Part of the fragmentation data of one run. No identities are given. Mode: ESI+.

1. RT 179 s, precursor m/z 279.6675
86.086 6
98.062 4
120.081 100
120.968 3
121.082 8
144.084 4
165.997 3
166.087 72
167.090 11
167.118 8
169.128 8
170.141 4
171.058 4
171.147 36
172.155 7
180.081 5
180.105 10
182.107 4
183.126 4
184.118 4
195.111 8
197.132 5
198.114 4
198.131 5
199.143 28
200.108 3
200.148 13
201.121 3
207.121 3
214.093 4
225.128 3
251.173 4
263.135 31
264.150 3
268.209 3
278.104 4

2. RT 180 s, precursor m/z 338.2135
110.050 4
116.071 100
117.074 4
132.094 4
143.114 3
146.028 5
159.088 3
164.108 4
166.063 10
166.085 4
178.136 4
180.159 3
183.150 4
188.078 3
192.106 6
209.137 5
211.145 5
220.108 7
223.142 4
224.131 8
229.155 10
233.144 7
234.107 5
236.147 3
237.133 48
238.139 10
251.056 4
251.150 7
261.079 4
261.136 6
262.137 6
270.181 4
275.153 5
279.141 6
280.134 3
305.191 3

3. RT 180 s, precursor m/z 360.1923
99.074 7
106.050 7
116.069 10
118.078 7
120.084 5
126.054 4
153.102 4
156.060 4
175.125 5
181.098 5
182.069 6
183.156 4
188.066 6
201.130 6
216.088 5
221.144 4
226.053 5
227.174 6
229.110 4
229.158 8
233.042 4
244.136 4
245.183 6
249.116 5
251.091 4
256.125 4
257.165 4
263.139 44
264.138 4
293.172 4
308.189 7
325.195 4
349.698 4
358.199 8
358.245 8
360.192 100

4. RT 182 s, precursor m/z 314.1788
86.076 4
86.098 12
116.065 5
118.086 3
120.082 10
127.088 5
139.072 3
155.083 8
165.096 3
167.105 4
170.056 3
173.083 5
173.099 3
181.100 3
182.076 2
183.072 2
185.089 4
196.028 3
201.130 4
212.101 3
217.134 100
218.134 8
224.041 3
229.156 24
231.153 4
240.090 3
245.130 62
246.132 23
249.135 4
252.139 7
268.153 3
273.114 3
274.151 3
302.147 15
303.152 10
305.683 3

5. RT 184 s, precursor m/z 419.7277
86.095 3
116.070 5
120.080 5
130.046 2
155.083 5
156.086 4
166.085 3
183.149 13
184.110 2
184.146 4
213.089 5
217.133 10
218.140 4
229.143 2
230.113 100
231.112 14
232.117 2
235.120 2
240.172 5
241.142 2
245.126 14
246.115 2
252.137 12
268.164 3
269.167 3
284.129 3
285.202 4
292.165 3
302.135 2
314.171 2
337.229 12
338.226 2
365.219 17
366.216 3
399.208 4

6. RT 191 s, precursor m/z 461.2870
102.049 12
116.070 34
118.080 23
169.079 12
169.129 17
183.133 14
197.129 9
199.109 30
205.093 11
211.147 9
215.123 9
217.123 18
223.156 18
227.100 17
229.117 11
229.153 100
230.154 13
241.098 11
243.120 9
244.131 12
245.113 35
250.107 10
251.128 11
251.153 15
256.120 11
263.135 9
311.209 10
340.203 12
342.184 15
344.186 27
345.181 10
390.181 9
433.288 14
455.261 11
459.245 10
461.292 58

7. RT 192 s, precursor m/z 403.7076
106.047 7
110.070 8
116.054 7
116.070 34
120.079 19
144.054 7
148.064 13
161.902 6
193.132 6
195.112 6
210.102 14
217.115 8
217.137 18
219.150 18
221.146 7
227.105 15
229.151 11
233.133 10
239.179 8
245.113 100
246.106 9
246.135 9
247.146 31
251.122 11
270.155 8
273.088 8
275.133 6
297.141 6
317.154 6
318.174 8
347.181 12
374.241 7
387.242 6
388.217 8
401.189 8
402.202 7

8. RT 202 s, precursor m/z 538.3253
110.070 4
168.097 4
169.101 7
169.135 10
186.130 6
187.118 5
195.113 5
197.129 7
200.142 7
211.136 5
212.083 4
213.119 7
215.139 100
216.133 11
217.077 5
217.130 6
226.118 7
229.120 6
229.156 19
230.112 9
230.161 10
243.130 7
244.135 10
245.097 5
253.085 5
261.145 5
284.125 6
326.209 9
326.243 7
328.220 12
329.230 5
336.136 7
369.202 6
428.206 6
455.290 6
538.318 13

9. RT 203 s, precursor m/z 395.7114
86.095 5
106.049 5
116.072 14
120.080 9
155.085 8
166.061 7
169.139 4
177.065 4
183.146 10
197.112 5
201.124 4
211.150 4
217.131 16
220.110 4
227.100 5
229.154 100
230.165 9
233.128 9
234.074 4
237.137 14
245.129 11
247.155 5
251.122 8
252.152 6
261.124 15
273.122 5
278.155 6
287.139 4
318.129 4
318.152 5
331.176 5
350.220 11
372.206 5
377.183 5
383.220 5
390.184 6

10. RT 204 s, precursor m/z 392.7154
104.055 10
116.072 48
118.083 19
120.084 21
164.043 10
166.069 30
167.091 9
195.154 9
197.126 36
199.146 10
211.140 12
216.148 11
217.128 16
220.105 20
223.163 11
227.102 12
229.114 12
229.153 100
230.100 10
230.159 25
233.133 14
237.130 47
238.137 9
244.078 10
244.128 10
245.119 12
246.143 10
247.148 17
264.140 23
266.158 9
267.169 15
268.183 11
294.186 10
347.163 11
350.218 23
372.692 15

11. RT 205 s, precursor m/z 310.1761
108.044 31
116.071 100
121.103 49
165.101 37
175.122 47
195.116 48
198.135 37
199.083 30
200.068 24
201.123 31
212.002 49
222.134 29
226.162 43
247.095 24
262.169 26
266.133 46
294.037 32

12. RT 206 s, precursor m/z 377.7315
116.071 26
120.079 5
121.091 4
148.063 4
169.128 5
176.127 4
180.082 7
183.144 11
195.149 4
197.128 14
200.141 4
201.105 4
201.151 5
214.137 4
217.134 7
222.152 4
223.102 4
229.154 100
230.112 4
230.159 10
247.166 4
251.175 5
263.140 12
264.145 7
265.169 5
282.192 10
285.128 5
290.142 10
296.192 8
307.198 5
312.188 4
341.215 5
360.191 4
376.171 7
376.187 6
376.223 7

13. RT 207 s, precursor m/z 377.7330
116.069 24
120.083 16
130.069 8
144.022 7
152.081 8
170.118 9
171.110 13
173.131 8
197.084 7
198.132 14
201.104 7
213.097 8
214.101 7
218.124 8
225.166 7
229.152 100
230.162 11
235.109 11
237.171 10
240.113 7
244.134 11
244.159 7
245.128 8
249.233 7
263.146 9
279.150 9
282.185 13
287.127 10
290.144 11
295.182 7
298.204 7
300.148 7
314.163 11
318.138 9
368.273 7
368.733 7

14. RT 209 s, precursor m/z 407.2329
116.069 11
137.114 9
147.105 11
159.061 9
165.106 19
169.097 7
169.139 16
187.153 9
193.097 42
194.096 8
206.098 10
210.135 6
212.103 9
212.140 9
215.136 100
217.139 9
220.173 10
221.083 9
227.172 6
229.159 16
240.122 12
242.146 7
246.138 6
255.171 7
274.113 6
281.117 6
282.186 9
284.189 7
310.202 14
314.191 11
339.225 9
361.234 13
367.217 9
376.078 6
402.127 6
407.228 41

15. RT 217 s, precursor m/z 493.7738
104.054 6
116.070 100
120.079 8
136.078 6
155.079 10
183.148 15
184.166 7
187.108 5
203.116 6
215.138 8
217.134 15
218.125 6
227.158 5
229.135 8
229.158 41
230.158 6
235.106 7
235.144 25
236.114 6
244.125 7
245.122 15
247.108 9
251.134 6
252.134 14
263.142 30
266.164 5
286.177 10
337.218 8
360.192 10
365.207 8
366.221 7
371.187 7
399.204 8
480.283 13
491.244 6
491.291 5

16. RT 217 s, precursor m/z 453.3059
116.070 20
118.089 15
120.083 80
143.121 18
148.082 10
154.161 10
166.085 100
167.099 29
171.111 35
183.116 9
187.114 8
199.103 10
211.144 13
211.180 17
213.183 8
215.141 27
217.135 18
223.149 11
227.105 50
229.094 10
229.114 17
229.154 76
230.162 10
239.174 25
245.125 27
247.135 16
265.156 24
268.170 9
298.182 9
305.105 9
326.176 17
340.211 9
349.200 8
352.195 15
415.233 15
453.304 54

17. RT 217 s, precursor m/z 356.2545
116.071 8
120.058 12
152.114 8
154.151 9
155.056 6
155.161 8
169.134 11
175.126 7
183.109 7
183.176 6
196.091 7
197.121 9
197.162 8
200.162 7
211.182 23
212.148 7
212.187 5
216.050 9
227.094 7
229.129 5
233.144 8
237.116 6
239.164 12
240.125 8
243.169 27
245.117 6
252.174 8
268.211 7
278.230 6
290.118 8
297.077 6
310.209 6
325.178 7
336.182 6
338.176 7
356.258 100

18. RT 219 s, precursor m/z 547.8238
106.047 6
115.075 5
116.071 68
136.081 7
147.077 7
155.084 6
199.141 6
211.107 17
211.143 8
215.139 8
228.140 9
229.153 100
230.113 17
230.155 19
233.118 6
244.129 33
245.115 15
247.153 8
261.133 9
263.134 11
264.142 5
280.167 5
282.148 6
292.163 6
316.183 5
325.151 6
326.208 11
327.217 6
376.184 10
386.174 5
413.192 6
439.279 6
453.204 12
454.199 5
473.293 5
509.201 5

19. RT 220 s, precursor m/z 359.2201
86.092 5
98.038 4
116.032 4
116.074 16
133.066 6
134.071 5
138.070 5
157.045 4
164.047 9
166.057 13
181.087 5
195.122 4
211.149 6
229.126 6
229.155 100
230.159 8
233.131 7
233.146 5
234.142 5
244.123 5
248.102 4
251.151 17
261.135 8
263.771 5
277.120 9
277.164 13
278.145 4
279.148 21
280.153 5
298.143 4
326.223 4
327.173 5
329.109 4
331.172 5
357.170 4
359.218 5

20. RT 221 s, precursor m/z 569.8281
116.072 11
132.105 5
171.151 16
183.152 8
185.163 16
195.112 9
198.129 7
199.147 22
201.125 7
209.092 6
211.139 8
212.107 6
213.162 25
217.131 11
227.100 12
228.108 6
229.152 42
230.113 14
230.159 13
244.129 6
245.073 7
245.114 100
246.122 14
312.229 13
342.176 13
355.163 6
358.205 32
359.169 7
359.194 9
427.258 6
439.266 6
455.259 16
470.750 6
472.290 10
486.229 6
486.271 6

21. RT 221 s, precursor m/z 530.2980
86.096 7
120.078 6
127.088 11
155.084 9
169.131 8
171.151 10
181.123 6
183.147 10
195.111 8
197.127 6
198.124 7
211.146 7
213.162 10
215.138 30
223.109 16
229.113 10
229.154 100
230.113 7
230.133 8
230.159 16
244.131 10
245.119 11
260.119 7
273.148 6
275.176 7
277.168 8
301.132 6
302.148 21
325.184 7
328.215 9
376.227 8
399.196 6
433.293 6
461.271 9
528.320 6
530.299 52

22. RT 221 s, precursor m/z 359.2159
116.072 100
133.062 32
159.032 18
166.064 40
170.067 18
185.090 24
186.075 18
195.094 18
198.146 28
199.185 27
209.088 22
210.100 17
213.064 21
226.136 23
229.147 55
230.059 15
230.122 17
231.137 15
233.131 14
234.103 41
240.110 17
241.149 25
243.144 22
251.117 24
251.139 20
269.088 15
270.154 19
277.181 17
285.082 15
326.145 17
327.166 24
333.157 20
344.201 16
345.153 20
349.086 17
357.159 15

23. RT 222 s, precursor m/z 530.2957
116.071 14
155.077 6
168.064 6
169.137 10
171.143 6
172.064 10
173.122 6
183.144 11
185.170 14
200.141 6
201.122 10
213.157 8
215.136 30
223.109 7
226.119 7
227.119 6
229.096 8
229.154 100
230.162 14
243.140 6
244.123 19
245.122 10
247.126 6
272.153 7
280.188 6
283.126 6
286.150 6
311.206 7
312.158 6
408.164 6
426.752 6
462.246 6
476.310 8
508.340 8
528.333 7
530.294 58

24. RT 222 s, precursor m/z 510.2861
86.099 9
102.047 9
116.072 43
136.075 13
181.092 9
183.149 24
199.142 16
201.120 9
203.102 12
215.139 20
223.158 9
229.156 35
231.178 9
233.138 12
235.084 10
235.137 10
245.116 71
253.124 13
282.145 100
283.146 30
326.201 11
327.197 10
348.202 9
367.235 14
395.171 9
395.227 91
396.207 14
396.246 11
397.222 10
405.214 9
417.219 9
437.218 9
507.247 12
508.217 9
508.270 12
510.293 35

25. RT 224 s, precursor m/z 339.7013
86.073 4
86.087 5
102.018 3
105.009 2
105.031 7
115.052 3
116.001 2
116.038 3
116.070 100
117.072 7
120.075 3
126.052 2
141.105 3
156.088 2
168.071 3
183.147 3
185.105 21
186.082 2
195.091 10
196.103 3
208.031 2
211.109 2
212.115 78
213.120 10
223.084 20
224.087 5
232.134 2
235.158 3
240.111 2
280.179 9
320.109 3
320.139 3
325.156 5
325.199 23
326.201 4
327.213 2

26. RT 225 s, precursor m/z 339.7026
84.049 4
87.097 4
112.081 4
116.069 100
132.100 5
153.069 4
162.100 4
185.081 7
185.107 18
186.092 3
195.088 9
196.091 5
197.106 3
205.063 4
211.113 3
211.142 4
212.116 45
213.123 12
219.079 5
223.090 7
229.157 6
230.070 4
240.104 4
266.121 4
270.156 4
280.181 6
281.186 5
284.050 5
325.147 4
325.200 19
327.202 5

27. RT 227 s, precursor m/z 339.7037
116.072 100
132.103 16
159.098 14
165.109 12
176.070 7
182.129 10
185.110 9
196.136 8
211.145 13
212.123 35
213.093 10
214.104 7
224.169 14
227.079 9
237.105 7
265.189 17
273.115 10
281.166 9
287.164 8
293.191 6
308.142 9
313.185 8
325.145 8
325.194 11
336.172 10
338.140 9
338.173 10

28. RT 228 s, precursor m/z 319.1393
81.950 2
108.031 2
108.057 2
146.034 2
163.063 9
166.983 2
186.093 3
188.081 2
190.058 2
198.029 2
205.064 2
214.103 2
221.141 3
231.124 10
233.137 5
255.174 1
257.111 1
265.128 2
272.166 3
275.124 1
277.123 16
278.134 13
279.697 1
280.070 1
300.168 2
319.140 100

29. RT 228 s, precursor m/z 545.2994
116.069 30
166.092 8
173.128 25
198.119 10
201.122 42
217.135 11
228.128 8
229.083 10
229.155 100
230.156 16
231.165 10
233.124 21
244.083 9
244.141 10
245.118 26
255.175 11
261.125 17
263.139 29
264.193 8
279.164 8
286.178 30
287.113 10
290.144 8
297.153 8
300.192 43
319.128 12
325.133 11
326.210 19
333.164 8
360.195 12
377.141 9
383.227 39
384.229 17
399.200 13
463.253 22
464.254 10

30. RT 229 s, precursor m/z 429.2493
102.042 6
116.069 17
130.055 7
132.101 7
155.061 7
158.069 7
158.083 7
159.083 6
171.089 35
180.123 7
184.104 6
184.163 7
185.171 7
211.170 6
215.135 11
215.158 8
216.144 9
227.094 8
227.150 21
229.160 7
239.156 13
240.082 6
242.113 6
244.128 12
245.128 6
257.130 6
284.140 10
287.136 6
298.174 47
299.178 6
312.173 9
327.169 8
350.170 6
382.180 6
392.176 6
429.248 100

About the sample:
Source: Staphylococcus lugdunensis
Instrument: maXis
Study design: Staphylococcus strains isolated from healthy human skin were cultured and their extracts analysed by LC-MS/MS. The data were used to find non-ribosomal peptides (e.g. lugdunin) by matching spectra to genomes. Some extracts were cleaned with a phospholipid removal kit and others were not.
Setting: healthy human skin isolate
Extract: methanol
Medium: Tryptic Soy Broth
Material: bacterial culture supernatant extract
Dataset: Staphylococcus healthy skin isolates
